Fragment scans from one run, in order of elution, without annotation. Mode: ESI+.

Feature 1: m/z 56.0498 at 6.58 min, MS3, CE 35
ABUNDANT	51.312, 51.532, 56.050

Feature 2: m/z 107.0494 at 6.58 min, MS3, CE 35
ABUNDANT	55.018, 77.039, 79.055, 95.049, 107.050
LESS ABUNDANT	51.444, 53.938

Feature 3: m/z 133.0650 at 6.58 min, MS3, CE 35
ABUNDANT	105.070, 133.065
LESS ABUNDANT	79.055, 103.054
LOW ABUNDANCE	50.214, 75.579, 77.038, 100.151, 106.386

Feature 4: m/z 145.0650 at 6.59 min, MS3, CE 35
ABUNDANT	75.914, 91.054, 95.050, 105.034, 115.054, 117.070, 126.131, 145.065

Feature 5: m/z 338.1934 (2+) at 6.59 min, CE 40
ABUNDANT	69.034, 87.044, 89.060, 178.280
LESS ABUNDANT	55.055, 73.029, 83.049, 99.044, 111.044, 133.086

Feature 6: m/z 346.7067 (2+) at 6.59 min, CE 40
ABUNDANT	69.034, 87.044, 89.060, 99.044
LESS ABUNDANT	73.029, 83.049, 111.044, 133.086, 178.272
LOW ABUNDANCE	55.055

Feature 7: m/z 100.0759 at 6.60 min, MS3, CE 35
ABUNDANT	56.050, 100.076
LOW ABUNDANCE	54.657

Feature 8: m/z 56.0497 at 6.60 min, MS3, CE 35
ABUNDANT	51.971, 53.127, 56.050
LESS ABUNDANT	50.668, 51.109, 52.231, 52.275, 54.428

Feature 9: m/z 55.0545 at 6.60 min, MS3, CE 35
ABUNDANT	54.244

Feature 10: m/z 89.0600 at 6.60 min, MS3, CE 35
ABUNDANT	51.759, 78.899

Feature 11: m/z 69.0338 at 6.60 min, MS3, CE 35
ABUNDANT	56.307, 56.751

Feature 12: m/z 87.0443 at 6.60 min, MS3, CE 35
ABUNDANT	51.611, 73.495

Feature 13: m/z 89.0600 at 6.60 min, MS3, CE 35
ABUNDANT	50.197, 50.770, 52.389, 56.491, 58.921, 65.524, 65.658, 75.554, 77.931, 79.683

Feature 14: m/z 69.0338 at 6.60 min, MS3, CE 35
ABUNDANT	50.181, 51.385, 57.238, 58.271, 59.231, 63.584, 66.744

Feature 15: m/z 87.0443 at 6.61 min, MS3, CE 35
ABUNDANT	53.635, 68.585, 74.980

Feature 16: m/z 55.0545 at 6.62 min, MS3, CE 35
ABUNDANT	55.055, 55.133

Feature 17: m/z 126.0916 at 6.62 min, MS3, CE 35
ABUNDANT	55.054
LOW ABUNDANCE	83.085

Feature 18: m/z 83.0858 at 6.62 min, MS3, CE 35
ABUNDANT	55.054
LESS ABUNDANT	53.039
LOW ABUNDANCE	52.919

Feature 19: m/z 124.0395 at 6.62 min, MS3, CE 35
ABUNDANT	78.034, 80.050, 124.040
LESS ABUNDANT	96.045
LOW ABUNDANCE	71.258, 90.428

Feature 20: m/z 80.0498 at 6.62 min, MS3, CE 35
ABUNDANT	80.050
LESS ABUNDANT	53.039
LOW ABUNDANCE	50.754, 75.065

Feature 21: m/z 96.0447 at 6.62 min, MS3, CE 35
ABUNDANT	96.045
LESS ABUNDANT	78.034
LOW ABUNDANCE	68.050

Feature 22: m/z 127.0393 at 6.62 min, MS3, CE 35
ABUNDANT	127.039
LESS ABUNDANT	109.029
LOW ABUNDANCE	53.039, 60.393, 96.029

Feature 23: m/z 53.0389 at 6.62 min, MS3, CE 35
ABUNDANT	51.023, 53.039

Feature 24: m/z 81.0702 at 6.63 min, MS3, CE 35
ABUNDANT	53.039, 79.054

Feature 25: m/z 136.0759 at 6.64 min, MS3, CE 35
ABUNDANT	77.039, 91.054, 95.050, 136.076
LESS ABUNDANT	65.039, 93.058, 93.070, 108.081
LOW ABUNDANCE	105.044, 108.045

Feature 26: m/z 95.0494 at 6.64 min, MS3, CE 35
ABUNDANT	77.039, 95.049
LESS ABUNDANT	67.054
LOW ABUNDANCE	51.023, 78.158

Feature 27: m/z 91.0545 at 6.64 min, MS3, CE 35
ABUNDANT	65.039, 91.054

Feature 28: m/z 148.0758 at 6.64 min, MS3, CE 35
ABUNDANT	106.065, 130.066, 148.076
LESS ABUNDANT	87.982, 106.658

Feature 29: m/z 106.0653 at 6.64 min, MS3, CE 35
ABUNDANT	106.065
LESS ABUNDANT	77.039, 79.054
LOW ABUNDANCE	78.034, 89.039, 95.050

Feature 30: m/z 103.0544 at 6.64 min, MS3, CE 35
ABUNDANT	77.039, 103.054
LESS ABUNDANT	51.023, 52.866, 73.968, 95.050, 98.646

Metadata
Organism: Homo sapiens
Instrument: Thermo Fusion Tribrid Orbitrap
Material: feces
Extract: 80% methanol with 0.1% formic acid
Run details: chromatography: Reversed phase; BEH C18 column (2.1 × 100 mm, 1.7 µm particle size; ); treatment: defined diet
Project: Global profiling for human feces
